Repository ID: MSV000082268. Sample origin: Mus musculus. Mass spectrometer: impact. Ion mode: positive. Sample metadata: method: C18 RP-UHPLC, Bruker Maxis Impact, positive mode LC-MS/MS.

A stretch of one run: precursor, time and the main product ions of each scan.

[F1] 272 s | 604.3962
213.156 100
185.161 84
120.079 75
233.160 60
261.155 48
360.222 37
86.095 30
129.100 30
245.184 26
136.072 26
159.088 18
361.224 16
214.158 15
315.203 11
262.157 11
473.304 9
186.164 9
392.248 9
110.068 9
180.098 7
234.159 7
231.122 6
84.078 5
132.100 5
183.144 5
279.131 5
270.102 5
147.043 5

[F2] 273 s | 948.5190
279.128 100
948.518 100
307.123 98
292.124 61
436.165 53
136.073 50
441.299 49
169.131 43
730.938 43
197.125 41
231.166 40
731.441 35
211.140 31
435.179 26
310.206 24
632.278 24
745.366 23
616.361 23
833.443 23
615.859 21
559.319 19
308.125 18
324.222 18
889.984 17
183.147 17
437.168 17
86.095 17
890.485 17

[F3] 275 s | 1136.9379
601.323 100
602.326 33
455.257 13
1032.590 10
342.174 9
260.156 8
700.389 8
147.073 7
638.339 7
603.328 6
504.272 6
887.949 6
888.453 6
1033.594 6
933.523 4

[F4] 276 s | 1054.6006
1054.600 100
647.328 48
292.123 25
421.164 24
227.171 23
441.299 21
518.288 18
648.331 18
136.073 16
534.245 13
939.520 13
199.177 13
390.232 12
956.527 12
939.019 12
258.103 11
996.062 10
619.333 10
843.445 10
995.561 10
730.938 8
407.258 8
941.018 7
211.140 7
940.022 7
731.439 7
996.562 7
941.519 7

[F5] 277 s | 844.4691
342.232 100
187.140 88
215.135 44
211.140 40
183.146 32
343.235 20
844.469 20
431.205 16
245.181 11
552.365 10
188.143 10
316.181 9
530.271 7
607.308 7
722.381 7
778.923 6
779.424 6
413.194 6
673.857 6
722.883 6
502.277 5
512.259 5
809.362 5
494.227 5
216.138 5
212.143 5
674.358 5
835.962 5

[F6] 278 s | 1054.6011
1054.601 100
647.328 56
292.124 30
421.164 29
227.171 29
441.299 24
518.288 21
648.330 20
136.073 18
534.246 16
199.176 15
390.232 15
258.104 13
956.528 13
939.520 13
939.020 12
619.333 12
843.446 11
995.560 11
996.062 10
730.938 9
407.257 9
211.140 8
731.441 8
405.206 8
941.019 8
231.166 8
940.022 7

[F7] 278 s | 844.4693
187.141 100
342.232 98
215.135 46
211.140 41
183.146 38
343.235 20
431.205 17
844.470 14
245.181 11
316.181 10
188.144 10
552.366 8
607.307 8
530.274 7
217.078 7
722.384 7
809.364 7
494.227 6
251.146 6
413.195 6
110.069 6
778.923 5
461.277 5
779.427 5
512.262 5
502.275 5
216.138 5
365.187 5

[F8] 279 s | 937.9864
292.123 100
205.093 53
922.445 53
743.392 51
420.180 50
402.170 40
937.986 40
671.860 38
615.320 37
211.140 36
242.146 36
455.242 33
809.363 29
615.821 28
744.399 28
188.067 27
452.277 27
672.359 24
923.455 23
217.078 22
136.073 22
183.145 22
216.094 21
293.126 21
324.225 20
533.263 20
835.943 20
728.406 19

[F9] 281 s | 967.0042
583.313 100
475.213 89
227.098 69
326.166 44
638.338 37
455.256 36
584.316 33
887.950 29
342.174 27
888.452 27
235.140 26
296.191 25
245.123 24
217.129 24
249.122 23
197.125 23
199.104 22
908.470 22
537.292 21
263.133 20
809.402 20
136.073 20
476.217 19
308.191 18
409.236 16
340.155 15
472.282 15
933.523 15

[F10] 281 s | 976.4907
235.140 100
217.129 77
136.073 75
263.134 60
245.124 52
340.156 51
709.688 40
475.213 40
710.023 37
910.957 33
700.348 31
756.886 30
710.355 30
910.706 27
700.848 26
757.388 25
227.099 24
453.236 24
911.208 23
888.450 23
887.950 21
911.461 21
360.184 20
578.290 20
816.422 18
226.114 18
860.764 17
638.339 17

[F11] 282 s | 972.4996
235.140 100
136.073 72
217.129 71
263.134 61
475.214 57
340.156 54
245.123 50
227.098 33
709.687 33
700.347 32
756.889 32
710.021 30
638.339 30
583.311 29
757.389 27
360.185 26
888.452 26
540.254 25
887.951 25
453.238 25
326.165 25
710.357 23
700.847 23
296.191 22
578.288 21
910.955 21
226.114 21
197.124 20

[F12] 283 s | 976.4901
235.140 100
217.129 76
136.073 69
263.133 57
245.124 50
340.155 48
475.212 41
710.021 40
709.685 34
910.957 33
700.346 31
756.888 27
710.357 26
757.388 25
360.183 24
453.236 24
700.848 24
910.708 23
911.208 23
226.114 21
578.288 21
816.419 20
888.451 20
227.099 18
887.949 17
638.338 17
911.458 16
236.143 16

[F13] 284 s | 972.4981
235.140 100
217.129 84
136.073 79
263.134 62
475.214 58
245.124 57
340.155 57
227.098 39
700.346 35
710.020 34
638.337 33
709.686 33
756.888 32
583.314 31
453.237 30
888.451 30
360.184 28
226.114 27
757.389 27
540.255 26
700.847 25
910.957 25
578.287 24
710.355 24
887.949 24
326.166 23
816.420 22
910.708 22

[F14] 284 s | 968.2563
583.313 100
475.213 89
227.098 67
326.165 42
638.339 39
455.256 37
584.315 32
235.140 30
888.451 28
887.951 28
342.174 27
249.122 26
245.124 24
217.130 24
296.191 24
263.134 23
197.124 23
908.470 22
199.104 22
537.292 21
476.216 21
809.404 19
136.073 19
340.155 17
472.284 17
150.055 17
308.191 17
409.237 17

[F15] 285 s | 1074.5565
475.214 100
583.313 93
227.098 59
326.166 45
1057.522 38
638.339 37
455.256 33
584.317 28
230.109 26
249.122 24
342.175 23
1058.522 22
296.193 22
529.287 20
199.104 20
908.472 19
476.214 19
537.293 19
412.210 18
430.223 17
472.284 17
308.190 17
197.125 16
317.139 16
809.403 15
1032.588 14
409.236 14
298.171 13

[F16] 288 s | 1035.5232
640.354 100
392.186 54
323.165 40
641.356 33
410.195 33
491.252 29
120.078 17
395.220 17
526.260 16
673.322 14
942.807 13
393.190 13
922.446 13
543.302 13
509.264 12
226.114 11
295.135 10
809.366 10
187.104 10
212.135 10
943.140 10
296.154 9
159.110 9
942.469 9
787.419 8
382.201 8
492.253 8
367.226 8

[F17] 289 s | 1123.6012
601.323 100
602.325 34
1032.588 18
638.339 11
340.154 11
455.256 11
1033.592 10
342.174 9
260.155 8
867.947 7
700.389 7
933.522 6
147.074 6
603.328 6
871.454 6
868.446 6
504.272 5
453.237 5
245.123 5
296.190 5
409.237 5
537.293 4
365.210 4

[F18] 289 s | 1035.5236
640.355 100
392.186 52
323.166 36
641.357 33
410.196 32
491.253 30
120.078 19
395.221 18
526.260 16
673.324 15
543.302 14
922.446 14
295.134 13
393.190 12
212.136 11
942.808 11
187.104 11
809.364 11
509.263 10
296.154 10
943.141 9
159.109 9
226.114 9
278.146 8
942.473 8
382.202 8
492.255 8
367.226 8

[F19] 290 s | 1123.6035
601.323 100
602.324 35
1032.585 16
340.155 13
638.339 13
455.256 13
342.175 10
1033.591 9
603.324 9
147.073 7
700.389 7
260.155 7
867.945 7
868.448 6
933.523 6
296.191 6
245.124 6
504.272 6
453.239 5
871.454 5
226.112 5
365.213 5
409.236 5
864.440 5
308.191 4
197.126 4
427.261 4
537.293 4

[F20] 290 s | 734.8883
227.097 100
491.241 45
326.165 41
199.104 34
265.150 30
120.078 25
228.101 22
663.391 21
492.245 20
136.071 18
166.082 18
70.065 17
416.238 17
217.127 16
253.158 14
129.098 13
706.421 13
635.390 12
201.117 12
245.125 12
367.714 11
417.245 11
327.168 11
564.310 11
602.813 11
182.077 10
183.144 10
226.113 10

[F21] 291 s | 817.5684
355.257 100
373.267 64
356.261 24
374.271 17
337.247 15
353.240 9
371.251 6
129.100 5
136.073 5
391.276 5
120.079 5

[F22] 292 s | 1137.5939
640.354 100
392.186 54
323.166 42
410.197 32
491.253 32
641.359 32
1117.893 23
1118.221 19
543.300 15
120.079 15
1118.558 14
526.259 14
1117.558 13
212.135 13
673.322 12
787.417 11
509.262 11
395.218 10
942.804 10
943.141 10
295.135 10
393.189 10
1118.896 10
295.170 9
1074.215 9
942.471 9
231.165 9
492.253 9

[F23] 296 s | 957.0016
583.313 100
475.213 84
227.098 79
340.155 67
326.164 44
638.337 41
455.256 38
453.236 33
342.174 33
584.316 30
226.115 30
933.521 28
365.212 28
199.104 27
245.124 27
609.327 27
809.405 24
217.130 22
249.121 22
263.134 22
834.456 21
908.470 21
476.217 21
871.455 21
868.449 20
296.191 20
867.946 19
150.055 18

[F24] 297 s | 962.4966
340.155 100
475.214 86
227.099 80
326.166 60
365.211 58
245.123 56
583.313 56
235.139 55
217.130 52
226.114 51
263.133 50
337.216 46
136.073 42
609.328 42
453.239 40
455.256 39
199.104 35
360.187 33
216.093 32
187.140 32
197.125 32
638.333 31
120.080 30
342.175 28
507.253 28
871.450 26
540.254 25
868.445 25

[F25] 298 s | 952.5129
583.313 100
227.098 84
340.155 71
457.256 68
638.338 51
326.165 49
455.256 40
584.316 36
226.114 36
365.212 34
453.237 34
342.175 34
933.523 33
216.095 33
475.211 33
392.185 30
868.451 29
640.355 29
199.103 28
245.124 27
609.329 26
809.404 26
231.166 25
871.453 24
867.949 24
908.469 23
458.260 21
217.129 21

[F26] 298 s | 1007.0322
475.213 100
583.312 92
227.098 72
300.186 63
340.156 55
326.165 47
638.340 41
201.119 37
455.257 36
584.317 34
453.237 31
249.121 29
226.115 27
476.215 27
342.175 26
908.470 24
933.521 24
968.501 23
809.404 21
199.104 20
296.190 19
463.248 19
707.363 19
472.284 17
609.323 17
834.454 17
365.213 17
150.055 16

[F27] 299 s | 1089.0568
640.354 100
392.185 81
491.251 57
410.196 53
323.165 50
641.355 27
840.467 24
526.260 24
120.078 23
509.262 22
395.221 22
187.140 20
673.325 19
295.135 19
527.270 18
393.188 17
492.254 17
187.104 14
212.135 14
481.268 14
219.130 13
296.154 13
622.342 13
411.198 12
394.199 12
543.303 11
942.803 11
463.256 11

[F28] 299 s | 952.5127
583.312 100
457.258 80
227.098 79
340.156 62
326.165 51
226.115 45
638.338 44
216.094 41
455.254 41
453.238 35
342.174 34
245.124 32
365.211 31
120.078 31
640.356 31
809.403 30
584.317 30
933.522 29
199.104 29
392.186 28
217.129 26
871.456 25
908.472 25
868.450 23
231.166 23
458.262 23
609.327 22
285.113 21

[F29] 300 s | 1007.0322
475.213 100
583.313 96
227.098 69
300.186 66
340.155 58
326.166 50
638.338 38
584.314 35
201.120 29
453.237 29
455.255 29
933.523 28
226.115 26
908.472 26
199.104 26
342.176 26
476.216 26
809.403 23
249.123 23
463.248 23
834.455 20
968.505 20
537.297 20
245.123 19
707.365 19
472.284 18
609.328 18
120.079 18

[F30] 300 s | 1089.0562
640.355 100
392.186 93
410.196 62
491.252 57
323.165 57
641.357 33
840.467 30
395.222 26
509.261 26
526.261 25
673.325 24
120.078 22
187.141 20
492.255 19
393.189 19
219.130 19
295.135 19
296.155 19
622.342 17
212.135 16
841.468 16
543.302 15
382.201 15
481.266 15
527.267 15
187.104 14
226.114 13
313.146 13

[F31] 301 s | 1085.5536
392.186 100
640.355 90
323.166 70
491.253 60
410.196 57
840.468 34
120.079 31
526.261 29
641.357 29
219.130 25
395.222 25
509.262 25
673.325 21
187.141 19
393.189 19
295.134 18
411.199 17
841.475 17
313.146 17
296.154 17
212.136 17
622.344 17
481.267 16
382.202 15
201.120 15
226.115 15
942.806 14
492.253 14

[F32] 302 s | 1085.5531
392.185 100
640.354 88
323.165 69
491.251 63
410.195 62
840.470 37
120.079 35
395.221 35
526.260 30
509.261 29
641.357 28
673.325 25
187.141 24
219.130 24
296.155 23
295.135 22
481.269 22
393.188 20
226.115 19
841.470 18
212.136 18
622.346 17
543.302 17
332.211 16
942.807 16
492.257 16
313.145 16
382.200 15

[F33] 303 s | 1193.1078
640.356 100
216.094 52
641.359 31
303.125 29
285.114 22
323.166 20
410.195 19
491.252 15
392.188 13
398.197 13
395.221 12
509.261 11
517.251 11
543.304 10
526.258 9
326.165 9
416.205 9
673.326 8
787.417 8
105.063 8
199.067 8
1193.105 7
120.078 6
181.057 6
499.240 6
188.100 6
217.095 6
642.357 6

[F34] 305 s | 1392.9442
640.354 100
326.165 50
641.359 33
1392.942 29
197.125 20
169.131 15
410.196 11
543.305 10
323.166 10
570.282 9
787.420 8
1176.569 8
642.363 7
327.168 7
509.262 6
800.367 6
526.261 6
673.323 6
671.327 6
491.251 6
475.210 5
1176.071 4
788.421 4
245.123 4
481.269 4
392.188 4

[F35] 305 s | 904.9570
129.099 100
120.078 89
226.115 71
216.131 56
217.129 54
395.220 52
187.141 47
197.125 44
278.144 41
216.093 39
323.166 39
245.125 37
173.124 36
183.145 35
215.135 35
296.155 34
226.150 33
328.161 33
169.131 32
471.282 31
136.073 31
86.095 30
201.120 30
392.185 30
526.258 30
110.071 29
285.115 28
70.064 27

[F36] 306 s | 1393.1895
640.354 100
326.165 48
641.356 32
1393.195 28
197.124 20
169.130 14
543.302 10
787.420 9
323.163 9
327.168 9
642.362 8
410.195 8
509.263 8
673.327 7
1176.568 6
570.282 6
491.253 6
800.368 6
475.209 5
671.328 5
1177.073 5
526.260 4
392.184 4
1176.068 4
298.170 4

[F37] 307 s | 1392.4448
640.355 100
326.166 42
641.357 34
1392.441 21
197.125 16
169.131 15
410.197 9
543.305 9
642.359 8
787.423 8
509.263 7
327.167 7
323.166 7
491.253 7
475.209 6
800.373 6
1176.571 5
570.283 5
526.261 5
1176.066 4
673.325 4
1177.078 4
1312.678 4
395.225 4

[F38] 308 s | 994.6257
640.355 100
392.186 75
410.195 59
323.166 51
120.078 49
129.100 36
216.095 36
216.130 33
491.249 33
904.131 31
395.221 30
217.130 28
641.358 26
295.133 25
226.113 24
471.286 24
526.258 24
326.166 24
245.125 23
212.137 23
197.125 21
278.144 21
903.799 20
393.190 20
226.150 19
169.131 19
199.069 18
187.140 18

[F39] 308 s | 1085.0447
392.186 100
640.355 70
323.166 65
491.252 59
410.196 55
120.078 49
840.470 30
187.140 30
219.130 27
395.221 27
673.326 27
526.257 26
509.260 24
226.114 24
296.153 19
129.099 19
295.138 19
841.474 19
492.256 17
324.166 17
201.119 17
332.209 16
411.197 16
943.469 16
295.170 16
641.353 16
481.271 15
998.493 15

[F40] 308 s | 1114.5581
640.354 100
392.186 60
326.165 52
323.166 41
410.196 35
641.358 34
491.252 33
197.125 25
169.130 22
120.078 19
395.222 17
526.261 16
543.302 15
673.325 14
393.189 14
295.134 13
187.103 12
226.114 11
159.110 11
509.260 10
212.135 10
231.167 10
296.156 10
327.166 9
295.171 9
324.168 9
787.417 8
492.254 8

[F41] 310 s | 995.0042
640.354 100
392.185 94
323.164 61
120.079 57
129.100 57
410.196 51
491.254 43
904.127 42
216.093 42
641.356 40
904.466 40
216.130 36
395.223 33
326.165 32
295.135 31
471.283 30
526.260 30
903.793 28
328.160 27
217.128 26
673.323 25
226.150 25
296.156 24
245.124 23
226.115 22
904.798 21
159.111 21
872.432 21

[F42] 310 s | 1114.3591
640.354 100
392.185 62
326.165 54
323.165 39
641.356 35
410.195 32
491.252 26
197.125 25
169.130 20
120.078 18
526.262 17
395.222 14
295.134 14
673.326 14
543.305 12
509.260 12
393.186 12
212.135 11
159.110 11
231.166 10
226.115 10
187.103 10
382.204 10
327.166 10
295.170 9
296.155 9
492.253 9
394.198 8

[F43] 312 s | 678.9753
355.256 100
465.243 38
356.260 34
373.268 27
466.249 13
447.234 11
483.254 9
374.270 7
182.077 7
129.101 6
437.267 6
428.263 6
226.108 4
419.257 4

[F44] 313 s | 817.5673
355.257 100
373.267 59
356.260 27
374.271 17
337.247 4

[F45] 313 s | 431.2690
431.269 100
355.257 48
429.223 22
411.213 18
356.260 17
412.217 7
393.205 5
357.262 4
159.114 4
147.113 4
199.144 4
245.150 3
254.200 3
213.159 3
247.166 3
145.097 3
227.174 2
133.099 2
119.083 2
337.246 2
185.129 2
107.083 2

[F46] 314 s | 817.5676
355.257 100
373.267 49
356.260 27
374.270 14

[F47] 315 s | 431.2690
431.268 100
355.257 11
356.258 8
429.226 5
357.267 4
411.211 4
145.097 3
357.160 3
159.112 2
254.197 2
245.151 2

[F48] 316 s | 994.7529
640.355 100
392.187 80
323.167 55
410.196 55
120.078 40
129.100 38
491.252 36
641.359 34
904.466 32
904.132 31
216.093 31
216.130 28
471.286 26
295.136 25
217.131 24
245.125 24
395.221 24
526.261 23
326.165 21
187.104 20
328.162 20
903.796 20
226.151 19
296.153 19
673.325 18
904.796 18
285.115 17
212.138 16

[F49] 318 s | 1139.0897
640.354 100
392.186 55
410.197 38
323.166 37
641.356 36
491.253 33
120.079 19
129.100 18
904.465 18
904.133 18
543.304 18
526.261 18
471.283 16
216.131 15
509.264 14
673.329 14
395.221 14
393.189 13
187.104 12
212.136 12
903.797 11
642.359 11
231.165 10
382.202 10
217.129 10
226.151 10
904.800 10
481.268 9

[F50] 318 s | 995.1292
640.355 100
392.185 89
323.166 49
410.197 48
120.078 42
641.357 40
904.131 36
129.100 35
395.221 32
491.253 32
216.131 31
526.261 29
216.095 28
471.283 27
217.131 26
673.328 25
903.797 24
904.460 24
159.110 23
393.188 22
226.150 22
328.160 21
326.164 21
296.154 20
795.745 20
169.130 20
904.796 19
226.115 19

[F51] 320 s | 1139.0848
640.356 100
392.187 48
323.165 43
410.197 36
641.356 36
491.253 35
120.079 24
129.099 20
904.131 19
526.263 19
395.222 17
216.129 17
471.283 17
904.461 15
313.146 15
509.264 14
295.134 13
543.300 12
673.330 12
393.190 12
382.202 11
217.129 11
296.154 11
326.165 11
642.359 11
159.110 11
245.124 10
187.140 10
